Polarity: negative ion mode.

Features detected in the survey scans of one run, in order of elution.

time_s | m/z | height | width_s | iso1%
32 | 220.825 | 1.0e1 | 7 | -
32 | 216.830 | 7.1e0 | 7 | -
34 | 102.950 | 9.1e0 | 7 | -
34 | 523.705 | 6.1e0 | 10 | -
35 | 219.827 | 1.0e1 | 7 | -
35 | 190.935 | 6.1e0 | 7 | -
35 | 234.871 | 3.4e0 | 7 | -
36 | 216.825 | 1.4e1 | 6 | -
36 | 187.889 | 9.1e0 | 13 | -
36 | 585.613 | 4.1e0 | 7 | -
37 | 316.862 | 7.1e0 | 7 | -
38 | 240.877 | 1.2e1 | 4 | -
59 | 458.885 | 1.4e1 | 5 | -
65 | 364.959 | 1.4e1 | 11 | -
67 | 185.960 | 9.1e0 | 5 | -
69 | 302.796 | 1.4e1 | 9 | -
72 | 143.904 | 1.3e1 | 7 | -
72 | 140.906 | 1.1e1 | 10 | -
75 | 140.901 | 1.3e1 | 13 | -
79 | 320.960 | 1.4e1 | 6 | -
79 | 537.965 | 1.0e1 | 11 | -
79 | 541.934 | 6.1e0 | 6 | -
82 | 188.891 | 7.1e0 | 10 | -
89 | 143.898 | 1.2e1 | 29 | -
90 | 112.989 | 9.1e0 | 8 | -
93 | 148.903 | 9.1e0 | 4 | -
95 | 303.783 | 9.1e0 | 5 | -
96 | 169.916 | 1.1e1 | 7 | -
99 | 137.008 | 1.3e1 | 13 | -
100 | 406.800 | 1.2e1 | 8 | -
101 | 315.818 | 1.2e1 | 8 | -
105 | 301.792 | 1.3e1 | 18 | -
105 | 116.931 | 6.9e0 | 10 | -
106 | 148.905 | 1.0e1 | 9 | -
108 | 300.793 | 1.3e1 | 8 | -
110 | 144.897 | 1.4e1 | 23 | -
112 | 187.944 | 6.1e0 | 9 | -
112 | 691.721 | 5.1e0 | 11 | -
115 | 183.011 | 7.1e0 | 11 | -
116 | 140.901 | 1.1e1 | 6 | -
117 | 190.893 | 1.5e1 | 14 | -
117 | 316.875 | 8.1e0 | 12 | -
121 | 148.901 | 1.0e1 | 10 | -
121 | 685.189 | 6.1e0 | 4 | -
121 | 184.889 | 6.1e0 | 8 | -
123 | 144.897 | 1.4e1 | 7 | -
123 | 145.899 | 1.0e1 | 28 | -
123 | 270.865 | 7.1e0 | 10 | -
124 | 310.785 | 1.1e1 | 10 | -
124 | 314.768 | 5.1e0 | 7 | -
125 | 320.764 | 4.1e0 | 10 | -
127 | 102.949 | 1.0e1 | 7 | -
129 | 307.787 | 1.3e1 | 10 | -
129 | 262.830 | 5.1e0 | 11 | -
130 | 142.898 | 1.4e1 | 7 | -
132 | 667.081 | 5.1e0 | 7 | -
132 | 324.761 | 5.1e0 | 14 | -
133 | 367.733 | 6.8e0 | 4 | -
134 | 429.812 | 8.8e0 | 7 | -
134 | 222.822 | 7.1e0 | 6 | -
135 | 401.805 | 1.2e1 | 7 | -
135 | 321.753 | 4.1e0 | 11 | -
136 | 190.892 | 1.4e1 | 9 | -
137 | 116.930 | 9.1e0 | 26 | -
137 | 444.996 | 3.0e0 | 7 | -
139 | 188.892 | 9.1e0 | 12 | -
139 | 304.874 | 9.1e0 | 8 | -
139 | 416.749 | 6.1e0 | 8 | -
139 | 746.570 | 3.0e0 | 6 | -
140 | 535.701 | 6.6e0 | 7 | -
141 | 459.785 | 9.1e0 | 8 | -
143 | 218.835 | 7.1e0 | 4 | -
144 | 307.781 | 1.3e1 | 7 | -
144 | 362.726 | 6.9e0 | 10 | -
144 | 262.828 | 6.1e0 | 10 | -
144 | 564.700 | 4.1e0 | 9 | -
145 | 102.951 | 8.5e0 | 5 | -
146 | 217.827 | 8.1e0 | 16 | -
146 | 450.696 | 7.1e0 | 12 | -
147 | 148.908 | 1.1e1 | 10 | -
147 | 216.832 | 1.0e1 | 10 | -
148 | 188.891 | 1.1e1 | 6 | -
151 | 240.868 | 6.1e0 | 10 | -
152 | 341.108 | 8.7e0 | 10 | -
153 | 270.855 | 9.1e0 | 10 | -
157 | 579.969 | 9.1e0 | 6 | -
160 | 270.866 | 7.8e0 | 11 | -
160 | 216.827 | 6.9e0 | 9 | -
161 | 236.868 | 5.1e0 | 11 | -
161 | 231.932 | 3.0e0 | 7 | -
162 | 116.932 | 1.1e1 | 9 | -
163 | 184.895 | 1.1e1 | 7 | -
164 | 142.895 | 9.1e0 | 5 | -
165 | 218.833 | 1.2e1 | 10 | -
166 | 459.774 | 6.1e0 | 9 | -
167 | 148.902 | 1.1e1 | 13 | -
168 | 142.900 | 1.3e1 | 6 | -
168 | 240.873 | 1.0e1 | 11 | -
169 | 475.821 | 4.1e0 | 8 | -
170 | 316.872 | 7.1e0 | 6 | -
170 | 308.877 | 6.1e0 | 10 | -
171 | 529.711 | 6.1e0 | 8 | -
174 | 220.824 | 1.3e1 | 14 | -
174 | 116.930 | 1.2e1 | 17 | -
174 | 142.902 | 1.0e1 | 13 | -
175 | 189.893 | 6.2e0 | 9 | -
177 | 216.830 | 1.1e1 | 7 | -
177 | 222.831 | 8.1e0 | 11 | -
179 | 190.891 | 1.4e1 | 20 | -
179 | 184.894 | 8.9e0 | 14 | -
179 | 392.848 | 8.1e0 | 9 | -
180 | 261.831 | 6.1e0 | 8 | -
180 | 264.823 | 5.1e0 | 8 | -
181 | 222.826 | 8.1e0 | 11 | -
182 | 237.872 | 7.1e0 | 19 | -
182 | 177.864 | 4.1e0 | 8 | -
182 | 479.663 | 3.0e0 | 9 | -
183 | 298.799 | 1.0e1 | 5 | -
184 | 365.734 | 1.0e1 | 6 | -
184 | 490.785 | 6.1e0 | 7 | -
185 | 220.836 | 1.1e1 | 8 | -
186 | 316.866 | 1.3e1 | 8 | -
186 | 381.733 | 5.1e0 | 4 | -
187 | 270.866 | 1.3e1 | 7 | -
187 | 219.831 | 1.2e1 | 5 | -
188 | 392.832 | 7.1e0 | 7 | -
189 | 142.899 | 1.1e1 | 6 | -
189 | 394.836 | 7.1e0 | 14 | -
190 | 231.825 | 4.1e0 | 10 | -
190 | 389.766 | 3.0e0 | 7 | -
193 | 188.884 | 1.1e1 | 8 | -
193 | 396.834 | 9.1e0 | 6 | -
194 | 184.889 | 1.2e1 | 13 | -
194 | 276.790 | 4.1e0 | 10 | -
195 | 316.872 | 8.1e0 | 4 | -
195 | 192.895 | 7.1e0 | 14 | -
196 | 217.832 | 9.6e0 | 13 | -
196 | 459.791 | 5.8e0 | 6 | -
196 | 129.936 | 4.1e0 | 5 | -
198 | 220.826 | 1.4e1 | 6 | -
201 | 392.826 | 8.1e0 | 14 | -
201 | 115.924 | 7.1e0 | 15 | -
206 | 187.891 | 1.1e1 | 12 | -
206 | 146.933 | 9.1e0 | 7 | -
210 | 259.834 | 6.1e0 | 6 | -
212 | 307.793 | 1.4e1 | 9 | -
212 | 103.918 | 6.1e0 | 11 | -
214 | 186.890 | 6.1e0 | 6 | -
216 | 216.827 | 8.1e0 | 8 | -
216 | 420.796 | 6.1e0 | 10 | -
216 | 322.745 | 4.1e0 | 6 | -
217 | 116.931 | 1.2e1 | 29 | -
217 | 145.896 | 1.1e1 | 12 | -
221 | 220.830 | 1.1e1 | 10 | -
221 | 218.832 | 1.1e1 | 16 | -
222 | 845.451 | 1.1e1 | 7 | -
225 | 217.828 | 1.2e1 | 5 | -
225 | 316.874 | 8.1e0 | 15 | -
226 | 401.816 | 1.0e1 | 9 | -
228 | 189.894 | 1.0e1 | 5 | -
228 | 188.887 | 9.1e0 | 8 | -
230 | 190.888 | 1.5e1 | 8 | -
230 | 340.863 | 9.1e0 | 6 | -
231 | 342.873 | 7.5e0 | 8 | -
233 | 298.798 | 1.1e1 | 18 | -
234 | 310.792 | 1.0e1 | 10 | -
237 | 216.826 | 1.1e1 | 5 | -
237 | 188.892 | 1.1e1 | 9 | -
237 | 551.170 | 7.1e0 | 9 | -
237 | 103.927 | 6.1e0 | 7 | -
238 | 115.926 | 7.1e0 | 9 | -
238 | 458.797 | 3.0e0 | 8 | -
239 | 322.754 | 7.7e0 | 9 | -
240 | 146.936 | 1.3e1 | 13 | -
241 | 430.809 | 7.1e0 | 10 | -
242 | 259.830 | 8.1e0 | 14 | -
243 | 217.834 | 1.1e1 | 9 | -
244 | 242.878 | 8.1e0 | 6 | -
244 | 478.715 | 5.1e0 | 6 | -
245 | 218.833 | 9.0e0 | 8 | -
245 | 186.890 | 5.1e0 | 6 | -
245 | 389.121 | 4.1e0 | 7 | -
246 | 145.900 | 1.4e1 | 27 | -
246 | 631.647 | 5.1e0 | 8 | -
247 | 392.827 | 1.1e1 | 11 | -
247 | 433.219 | 4.1e0 | 8 | -
249 | 238.866 | 1.1e1 | 7 | -
249 | 729.256 | 7.1e0 | 6 | -
249 | 300.878 | 6.1e0 | 9 | -
250 | 187.941 | 7.1e0 | 9 | -
251 | 187.895 | 1.1e1 | 30 | -
252 | 219.828 | 8.2e0 | 13 | -
252 | 316.879 | 7.6e0 | 13 | -
258 | 270.864 | 1.0e1 | 9 | -
258 | 259.825 | 8.1e0 | 8 | -
259 | 187.889 | 1.1e1 | 12 | -
260 | 217.833 | 6.4e0 | 7 | -
261 | 484.687 | 6.1e0 | 6 | -
262 | 115.920 | 1.0e1 | 14 | -
263 | 363.726 | 7.1e0 | 4 | -
